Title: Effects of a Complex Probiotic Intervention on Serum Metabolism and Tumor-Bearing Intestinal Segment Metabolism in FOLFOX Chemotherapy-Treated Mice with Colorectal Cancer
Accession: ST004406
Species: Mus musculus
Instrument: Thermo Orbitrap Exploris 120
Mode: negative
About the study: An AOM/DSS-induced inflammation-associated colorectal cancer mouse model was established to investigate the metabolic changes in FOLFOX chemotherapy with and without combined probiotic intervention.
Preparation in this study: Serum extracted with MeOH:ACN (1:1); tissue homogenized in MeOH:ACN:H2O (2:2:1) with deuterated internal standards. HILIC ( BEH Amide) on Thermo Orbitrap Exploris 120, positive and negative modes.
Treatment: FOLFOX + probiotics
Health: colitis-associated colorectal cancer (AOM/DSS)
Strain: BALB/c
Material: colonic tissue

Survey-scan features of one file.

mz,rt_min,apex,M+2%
268.978,3.77,1.6e5,-
566.036,3.77,1.3e5,-
244.013,3.77,1.2e5,-
287.985,3.77,1.1e5,-
463.034,3.77,1.1e5,-
256.044,3.78,6.3e5,-
332.033,3.78,4.8e5,-
348.007,3.78,2.1e5,-
338.047,3.78,1.8e5,-
307.078,3.80,7.4e5,-
345.027,3.80,5.9e5,-
329.060,3.80,3.6e5,-
492.082,3.80,2.2e5,-
514.064,3.80,2.2e5,-
317.038,3.80,2.1e5,-
247.093,3.80,1.8e5,-
274.176,3.80,1.5e5,-
414.036,3.80,1.5e5,-
430.008,3.80,1.3e5,-
386.042,3.80,1.2e5,-
300.080,3.80,1.2e5,-
530.037,3.80,1.1e5,-
323.046,3.81,8.8e5,-
361.002,3.81,2.8e5,-
339.020,3.81,2.8e5,-
456.083,3.81,2.0e5,-
351.042,3.81,2.0e5,-
478.066,3.81,2.0e5,-
500.048,3.81,1.7e5,-
408.024,3.81,1.3e5,-
494.040,3.81,1.3e5,-
522.032,3.81,1.2e5,-
245.077,3.81,1.1e5,-
443.006,3.81,1.1e5,-
236.987,3.82,1.2e6,-
352.995,3.82,1.0e6,-
309.030,3.82,7.7e5,-
354.992,3.82,6.0e5,-
214.033,3.82,5.6e5,-
331.012,3.82,5.4e5,-
356.991,3.82,4.2e5,-
203.030,3.82,4.0e5,-
71.014,3.82,3.5e5,-
303.023,3.82,3.1e5,-
235.991,3.82,2.9e5,-
442.068,3.82,2.4e5,-
403.193,3.82,2.2e5,-
325.005,3.82,2.2e5,-
372.025,3.82,2.0e5,-
314.964,3.82,1.8e5,-
376.975,3.82,1.7e5,-
486.032,3.82,1.4e5,-
394.007,3.82,1.2e5,-
275.020,3.82,1.2e5,-
279.034,3.82,1.2e5,-
229.997,3.82,1.2e5,-
327.001,3.82,1.1e5,-
516.022,3.82,1.1e5,-
382.099,3.83,1.3e6,-
251.988,3.83,6.7e5,8
318.017,3.83,6.0e5,-
154.012,3.83,5.6e5,-
273.037,3.83,5.4e5,-
217.991,3.83,4.6e5,-
288.033,3.83,3.7e5,-
346.986,3.83,3.0e5,-
214.020,3.83,1.5e5,-
428.989,3.83,1.5e5,-
413.015,3.83,1.3e5,-
247.970,3.83,1.3e5,-
254.963,3.83,1.2e5,-
464.051,3.83,1.1e5,-
333.991,3.84,3.0e5,-
238.989,3.84,2.9e5,-
400.020,3.84,2.2e5,-
415.993,3.84,1.8e5,-
160.061,3.85,1.5e5,-
387.025,3.85,1.5e5,-
320.992,3.85,1.3e5,-
256.129,3.85,1.3e5,-
336.966,3.85,1.1e5,-
223.019,3.86,2.9e5,-
328.057,3.86,2.7e5,-
305.022,3.86,2.5e5,-
359.167,3.86,2.0e5,-
226.048,3.86,1.4e5,-
217.082,3.88,3.9e5,-
264.108,3.88,2.6e5,-
181.009,3.88,1.5e5,-
244.007,3.88,1.5e5,-
386.031,3.88,1.1e5,-
346.055,3.89,7.6e5,-
263.012,3.89,1.2e5,-
143.991,3.90,4.1e5,-
198.017,3.90,2.1e5,-
262.954,3.90,2.0e5,-
240.870,3.90,1.9e5,-
238.869,3.90,1.7e5,-
345.014,3.90,1.4e5,-
239.039,3.90,1.4e5,-
